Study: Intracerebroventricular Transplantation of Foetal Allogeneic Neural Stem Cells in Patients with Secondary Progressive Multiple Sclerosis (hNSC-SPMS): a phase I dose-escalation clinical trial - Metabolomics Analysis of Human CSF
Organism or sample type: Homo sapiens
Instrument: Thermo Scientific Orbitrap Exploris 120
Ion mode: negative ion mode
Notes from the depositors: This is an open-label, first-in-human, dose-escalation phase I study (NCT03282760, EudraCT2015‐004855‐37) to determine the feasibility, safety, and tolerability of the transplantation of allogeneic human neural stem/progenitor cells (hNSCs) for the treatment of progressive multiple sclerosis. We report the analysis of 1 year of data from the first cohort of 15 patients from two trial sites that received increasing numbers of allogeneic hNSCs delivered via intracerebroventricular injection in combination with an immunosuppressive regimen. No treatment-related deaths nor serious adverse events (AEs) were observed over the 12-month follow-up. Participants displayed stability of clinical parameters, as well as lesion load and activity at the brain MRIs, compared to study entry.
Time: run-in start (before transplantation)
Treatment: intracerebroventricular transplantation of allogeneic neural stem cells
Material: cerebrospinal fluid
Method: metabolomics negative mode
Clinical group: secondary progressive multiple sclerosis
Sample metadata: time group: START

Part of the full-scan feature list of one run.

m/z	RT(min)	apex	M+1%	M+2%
271.9405	1.65	7.1e4	-	-
98.0248	1.67	2.4e5	-	-
68.0142	1.67	1.3e5	-	-
112.9868	1.69	1.4e5	-	-
91.0221	1.69	1.4e5	-	-
72.0091	1.69	6.8e4	-	-
189.0074	1.71	1.8e5	-	-
98.0248	1.72	1.9e5	6	-
97.0408	1.72	8.8e4	-	-
172.9942	1.73	1.5e5	-	-
283.0287	1.73	4.6e5	-	-
285.0262	1.73	6.4e4	-	-
266.0895	1.74	7.5e4	-	-
199.0071	1.74	8.6e4	-	-
134.0473	1.75	2.3e5	-	-
317.9768	1.75	1.5e5	-	-
269.0130	1.75	2.1e5	-	-
299.0063	1.75	1.7e5	-	-
284.9906	1.75	8.1e4	-	-
365.0316	1.75	6.8e4	-	-
202.0264	1.76	6.9e5	2	-
241.0830	1.76	1.4e5	-	-
238.9688	1.76	1.4e5	-	-
277.0597	1.76	8.5e4	-	-
240.9694	1.76	7.8e4	-	-
163.0252	1.76	6.7e4	-	-
124.0404	1.76	6.6e4	-	-
247.1187	1.76	1.3e5	-	-
359.0147	1.76	1.3e5	17	-
316.9790	1.76	1.1e5	-	-
202.9874	1.77	6.3e5	7	-
177.9682	1.77	2.8e5	-	-
221.9580	1.77	2.4e5	7	-
106.0411	1.77	9.9e4	-	-
109.0408	1.77	7.7e4	-	-
344.9990	1.77	6.7e4	-	-
303.9611	1.77	6.1e4	-	-
151.0432	1.77	2.0e5	13	-
91.0221	1.77	1.5e5	-	-
188.9718	1.77	8.2e4	-	-
220.9960	1.77	8.0e4	-	-
174.9547	1.78	1.2e5	-	-
85.0295	1.78	1.8e5	-	-
163.8403	1.78	7.6e4	-	-
254.9973	1.78	6.2e4	-	-
185.0278	1.78	4.4e5	-	-
179.0575	1.79	7.0e5	-	-
157.0871	1.79	4.5e5	10	-
261.1344	1.79	2.6e5	-	-
126.9051	1.79	1.4e5	-	-
207.0121	1.79	1.8e5	-	-
212.0484	1.79	1.3e5	-	-
360.2392	1.79	9.3e4	-	-
165.8374	1.79	7.6e4	-	-
171.0483	1.79	7.3e4	-	-
122.0248	1.79	6.5e4	-	-
227.0413	1.80	3.1e5	-	-
178.0669	1.80	2.7e5	-	-
168.0197	1.80	1.8e5	-	-
182.0095	1.80	8.2e4	-	-
168.9894	1.80	7.8e5	-	-
212.9792	1.80	4.1e5	-	-
149.0096	1.80	2.5e5	-	-
213.0256	1.80	1.4e5	-	-
169.0870	1.80	1.2e5	-	-
169.0170	1.80	1.2e5	-	-
186.0561	1.80	1.2e5	-	-
183.0048	1.80	1.1e5	-	-
203.1289	1.80	7.0e4	-	-
231.1238	1.80	6.1e4	-	-
183.1027	1.81	4.3e5	-	-
159.1027	1.81	3.4e5	-	-
185.0747	1.81	3.2e5	-	-
215.1289	1.81	2.5e5	-	-
165.0557	1.81	1.9e5	-	-
287.1500	1.81	1.2e5	-	-
235.9789	1.81	1.0e5	-	-
221.0820	1.81	1.2e6	-	-
192.0826	1.81	2.3e5	-	-
275.1500	1.81	1.0e5	-	-
214.1449	1.82	4.9e5	-	-
239.1288	1.82	1.2e5	-	-
162.0197	1.82	1.2e5	-	-
199.0904	1.82	9.6e4	-	-
213.1132	1.82	8.7e4	-	-
236.0962	1.82	5.9e5	-	-
417.2131	1.82	2.1e5	-	-
205.0721	1.82	1.6e5	-	-
269.1396	1.82	1.1e5	-	-
193.0902	1.82	7.9e4	-	-
241.0726	1.82	6.2e5	33	-
148.0404	1.82	4.0e5	-	-
301.1657	1.82	4.0e5	-	-
278.9949	1.82	3.2e5	-	-
245.1394	1.82	2.5e5	-	-
226.0072	1.82	1.8e5	-	-
225.0076	1.83	1.3e6	-	-
253.1445	1.83	8.7e5	-	-
229.1445	1.83	8.1e5	-	-
249.0778	1.83	5.0e5	-	-
497.1674	1.83	4.5e5	-	-
149.0608	1.83	3.6e5	-	-
115.0765	1.83	3.5e5	-	-
173.1183	1.83	2.8e5	-	-
359.1711	1.83	1.7e5	-	-
289.1657	1.83	1.2e5	-	-
431.2287	1.83	5.6e5	25	-
163.0252	1.83	2.1e5	-	-
225.1133	1.83	1.8e5	-	-
215.0331	1.83	1.3e5	-	-
228.1605	1.84	1.1e6	-	-
255.0878	1.84	5.5e5	-	-
180.0561	1.84	3.9e5	-	-
162.0456	1.84	3.8e5	-	-
241.1445	1.84	1.7e5	-	-
185.0819	1.84	1.5e5	-	-
207.1027	1.84	1.2e5	-	-
157.0691	1.84	1.0e5	-	-
303.1449	1.84	9.9e4	-	-
207.0513	1.84	8.8e4	-	-
259.1551	1.84	7.1e4	-	-
219.0878	1.84	1.0e5	-	-
93.0013	1.84	9.3e4	-	-
235.1008	1.84	8.8e4	-	-
197.1183	1.84	8.1e4	-	-
235.1374	1.84	7.5e4	-	-
277.0753	1.84	7.1e4	-	-
337.1635	1.84	6.7e4	-	-
99.0088	1.84	6.2e4	-	-
213.0256	1.85	1.3e6	-	-
167.0201	1.85	1.1e6	-	-
285.1344	1.85	7.7e5	17	-
228.0408	1.85	5.2e5	-	-
209.0820	1.85	1.5e5	-	-
175.0796	1.85	1.5e5	-	-
87.0088	1.85	1.5e5	-	-
129.0557	1.85	1.4e5	-	-
321.0683	1.85	1.2e5	-	-
197.0819	1.85	1.0e5	-	-
199.1340	1.85	2.5e5	-	-
91.0220	1.85	1.9e5	-	-
237.0441	1.85	1.3e5	-	-
94.9806	1.85	1.3e5	-	-
223.1007	1.85	1.0e5	-	-
231.0876	1.85	8.7e4	-	-
367.0318	1.85	7.8e4	-	-
243.1601	1.86	1.2e6	17	-
225.0076	1.86	3.6e5	-	-
249.1529	1.86	2.1e5	-	-
211.0613	1.86	1.6e5	-	-
355.0286	1.86	9.5e4	-	-
136.8631	1.86	8.5e4	-	-
163.0764	1.86	7.0e4	-	-
331.1400	1.86	6.7e4	-	-
199.0976	1.86	6.5e4	-	-
132.8678	1.86	3.3e5	-	-
355.0184	1.86	1.3e5	-	-
257.1394	1.86	9.7e4	-	-
177.0953	1.86	9.1e4	-	-
211.1339	1.86	8.6e4	-	-
317.1607	1.86	7.6e4	-	-
363.0604	1.86	6.9e4	-	-
317.0470	1.86	6.1e4	-	-
241.0812	1.87	2.7e5	-	-
345.2394	1.87	2.0e5	-	-
201.1132	1.87	1.9e5	-	-
356.0163	1.87	1.3e5	-	-
263.0597	1.87	1.2e5	-	-
271.1188	1.87	6.7e4	-	-
377.0762	1.87	6.4e4	-	-
185.1183	1.87	1.0e6	12	-
175.0616	1.87	5.9e5	-	-
443.1415	1.87	5.8e5	22	13
300.0435	1.87	3.0e5	-	-
101.0244	1.87	2.7e5	-	-
377.0217	1.87	1.7e5	-	-
381.0474	1.87	1.3e5	-	-
233.1034	1.87	1.1e5	-	-
357.1554	1.87	1.0e5	-	-
241.1080	1.87	9.2e4	-	-
303.1813	1.87	7.6e4	-	-
366.2216	1.87	7.1e4	-	-
343.1398	1.87	7.0e4	-	-
375.2752	1.87	6.3e4	-	-
302.0733	1.87	3.5e5	-	-
276.0538	1.87	3.3e5	-	-
353.0316	1.87	2.0e5	15	-
278.0507	1.87	1.4e5	-	-
291.1450	1.87	1.0e5	-	-
297.1343	1.87	9.6e4	-	-
267.1602	1.87	8.2e4	-	-
329.1094	1.87	6.6e4	-	-
286.0826	1.88	4.0e5	22	9
149.0096	1.88	3.8e5	-	-
321.0808	1.88	2.9e5	-	-
182.0354	1.88	2.1e5	-	-
339.0028	1.88	2.0e5	-	-
267.0725	1.88	1.5e5	-	-
381.1018	1.88	6.2e4	-	-
507.1216	1.88	1.5e5	-	-
136.8632	1.88	1.2e5	-	-
167.0713	1.88	6.4e4	-	-
199.1704	1.88	6.4e4	-	-
277.0753	1.88	6.1e4	-	-
221.0671	1.89	8.7e5	9	-
121.0295	1.89	3.2e5	-	-
201.1497	1.89	2.7e5	-	-
237.1167	1.89	1.6e5	-	-
281.0882	1.89	1.6e5	-	-
327.1636	1.89	1.0e5	-	-
222.0666	1.89	9.3e4	-	-
279.0482	1.89	9.1e4	-	-
162.0197	1.89	7.5e4	-	-
155.0826	1.89	7.1e4	-	-
283.1552	1.89	6.6e4	-	-
257.1759	1.89	6.2e4	-	-
271.1551	1.89	6.1e4	-	-
307.1039	1.89	1.3e6	9	5
225.0076	1.89	8.4e5	-	-
300.0983	1.89	8.0e5	25	-
297.0751	1.89	5.2e5	-	-
262.0979	1.89	3.4e5	-	-
324.1793	1.89	2.2e5	17	-
482.2612	1.89	1.8e5	-	-
226.0072	1.89	1.2e5	-	-
322.1187	1.89	1.1e5	-	-
301.1294	1.89	7.7e4	-	-
99.0452	1.89	7.2e4	-	-
421.2077	1.89	7.0e4	-	-
403.2337	1.89	6.6e4	-	-
269.1757	1.89	6.3e4	-	-
129.0921	1.90	7.7e5	-	-
126.9646	1.90	5.6e5	-	-
310.1637	1.90	1.9e5	-	-
264.1581	1.90	1.4e5	-	-
141.0922	1.90	1.0e5	-	-
171.1391	1.90	8.7e4	-	-
228.9905	1.90	6.9e4	-	-
118.0159	1.90	6.2e4	-	-
113.0608	1.90	6.1e4	-	-
225.1496	1.90	3.4e5	-	-
142.0203	1.90	2.3e5	-	-
82.9542	1.90	6.6e4	-	-
338.0602	1.91	1.4e5	-	-
587.3075	1.91	1.1e5	-	-
209.1548	1.91	9.7e4	-	-
233.0461	1.91	8.4e4	-	-
295.1375	1.91	7.7e4	-	-
253.1445	1.91	3.8e5	-	-
194.9058	1.91	1.2e5	-	-
151.0401	1.92	1.2e6	11	-
136.0166	1.92	1.4e5	-	-
387.2025	1.92	7.7e4	-	-
655.1591	1.92	6.5e4	-	-
127.0013	1.92	1.3e6	-	-
243.1602	1.92	2.9e5	-	-
135.0452	1.92	2.8e5	-	-
283.1373	1.92	1.3e5	-	-
73.0295	1.92	1.1e5	-	-
305.1606	1.92	1.0e5	-	-
279.0126	1.92	1.2e6	-	-
301.0057	1.92	8.6e5	-	-
301.0601	1.92	7.1e5	-	-
278.0151	1.92	3.5e5	-	-
182.9886	1.92	3.4e5	-	-
373.0451	1.92	2.9e5	-	-
288.0438	1.92	2.7e5	-	-
323.0421	1.92	2.6e5	-	-
375.0243	1.92	2.6e5	-	-
315.0578	1.92	2.3e5	-	-
280.0121	1.92	1.7e5	-	-
302.0051	1.92	1.6e5	-	-
102.9568	1.92	1.5e5	-	-
135.0425	1.92	9.3e4	-	-
155.0714	1.92	8.8e4	-	-
298.0466	1.92	7.6e4	-	-
267.1237	1.92	6.7e4	-	-
136.8632	1.93	2.4e5	-	-
142.9752	1.93	8.1e4	-	-
118.9695	1.93	7.0e4	-	-
309.1380	1.93	5.6e5	-	-
353.0136	1.93	5.3e5	17	48
91.0221	1.93	5.2e5	-	-
212.0459	1.93	4.8e5	-	-
213.0430	1.93	3.3e5	-	-
156.9908	1.93	3.1e5	-	-
235.1191	1.93	2.4e5	-	-
74.9908	1.93	2.4e5	-	-
167.0201	1.93	2.2e5	-	-
463.1125	1.93	2.1e5	-	-
593.1225	1.93	1.4e5	-	-
309.1531	1.93	1.4e5	-	-
345.1717	1.93	1.3e5	-	-
74.9900	1.93	1.1e5	-	-
317.0369	1.93	1.1e5	-	-
315.1450	1.93	1.0e5	-	-
143.0212	1.93	6.8e4	-	-
311.1495	1.93	6.1e4	-	-
307.1585	1.94	1.1e6	-	-
253.0933	1.94	2.3e5	-	-
87.0452	1.94	1.4e5	-	-
193.0870	1.94	1.3e5	-	-
335.0212	1.94	1.2e5	-	-
522.1374	1.94	1.2e5	-	-
209.0044	1.94	1.1e5	-	-
359.1871	1.94	9.7e4	-	-
131.0350	1.94	8.7e4	-	-
181.0870	1.94	8.4e4	-	-
80.0016	1.94	7.7e4	-	-
262.0979	1.94	8.4e5	-	-
237.0620	1.94	5.1e5	-	-
177.0408	1.94	2.4e5	-	-
375.1660	1.94	1.5e5	-	-
345.0499	1.94	1.5e5	-	-
578.3463	1.94	1.1e5	-	-
143.0714	1.94	1.1e5	-	-
445.0847	1.94	1.0e5	-	-
300.0257	1.95	1.3e6	9	-
227.0219	1.95	4.4e5	-	-
144.0455	1.95	2.9e5	-	-
350.1255	1.95	2.8e5	-	-
169.0870	1.95	1.8e5	-	-
167.8365	1.95	1.5e5	-	-
358.9933	1.95	1.2e5	-	-
251.1289	1.95	8.1e4	-	-
235.9792	1.95	6.9e4	-	-
237.0984	1.95	1.1e6	9	7
291.0158	1.95	8.8e5	-	-
359.0655	1.95	4.8e5	17	-
329.1970	1.95	3.0e5	24	-
283.1039	1.95	2.7e5	-	-
307.0283	1.95	2.2e5	-	-
306.0305	1.95	2.0e5	-	-
313.1144	1.95	1.8e5	-	-
295.0859	1.95	1.8e5	-	-
127.8973	1.95	1.5e5	-	-
601.3230	1.96	4.3e5	32	-
138.0197	1.96	1.6e5	-	-
403.3064	1.96	8.4e4	-	-
115.0513	1.96	8.0e4	-	-
317.9766	1.96	7.3e4	-	-
128.0353	1.96	7.0e4	-	-
84.9907	1.96	6.4e4	-	-
207.1058	1.96	7.1e5	12	-
222.1211	1.96	7.0e5	19	9
462.1156	1.96	2.3e5	-	-
182.9887	1.96	1.4e5	-	-
160.9355	1.96	1.3e5	-	-
228.9905	1.96	7.5e4	-	-
143.1078	1.96	4.8e5	-	-
271.1551	1.96	1.4e5	-	-
201.1496	1.96	1.3e5	-	-
323.1685	1.96	1.2e5	-	-
401.2180	1.96	1.1e5	-	-
155.0714	1.96	7.9e4	-	-
167.0377	1.97	4.6e5	-	-
379.1561	1.97	3.4e5	-	-
235.0647	1.97	2.3e5	-	-
167.8366	1.97	1.8e5	-	-
396.1464	1.97	1.4e5	-	-
395.1508	1.97	1.0e5	-	-
273.0751	1.97	9.5e4	-	-
261.0804	1.97	8.9e4	-	-
301.0601	1.97	1.2e6	-	-
279.1636	1.97	1.1e6	14	-
161.1003	1.97	1.0e6	8	-
393.1717	1.97	4.7e5	-	-
369.1273	1.97	3.2e5	-	-
226.9869	1.97	3.1e5	-	-
421.2232	1.97	2.0e5	-	-
302.0592	1.97	1.7e5	-	-
149.9447	1.97	1.6e5	-	-
256.1918	1.97	1.6e5	-	-
166.9937	1.97	1.5e5	-	-
227.7935	1.97	1.5e5	-	-
371.1244	1.97	1.2e5	-	-
287.1864	1.97	1.1e5	-	-
303.0571	1.97	9.0e4	-	-
165.8374	1.97	8.6e4	-	-
183.0125	1.97	7.1e4	-	-
475.1749	1.97	6.4e4	-	-
299.0265	1.98	1.1e6	-	-
297.1196	1.98	4.9e5	-	-
212.8347	1.98	2.4e5	-	-
214.8329	1.98	2.0e5	-	-
125.9004	1.98	2.0e5	-	-
339.1812	1.98	1.3e5	-	-
212.1293	1.98	1.2e5	-	-
171.8313	1.98	9.3e4	-	-
216.8304	1.98	9.2e4	-	-
305.2156	1.98	8.6e5	18	-
168.0302	1.98	2.8e5	-	-
329.2334	1.98	2.0e5	-	-
238.0980	1.98	1.4e5	-	-
314.7288	1.98	1.2e5	-	-
227.2017	1.98	1.1e5	-	-
313.0421	1.98	1.1e5	-	-
297.2070	1.98	7.1e4	-	-
236.8791	1.98	6.2e4	-	-
147.9465	1.99	3.2e5	-	-
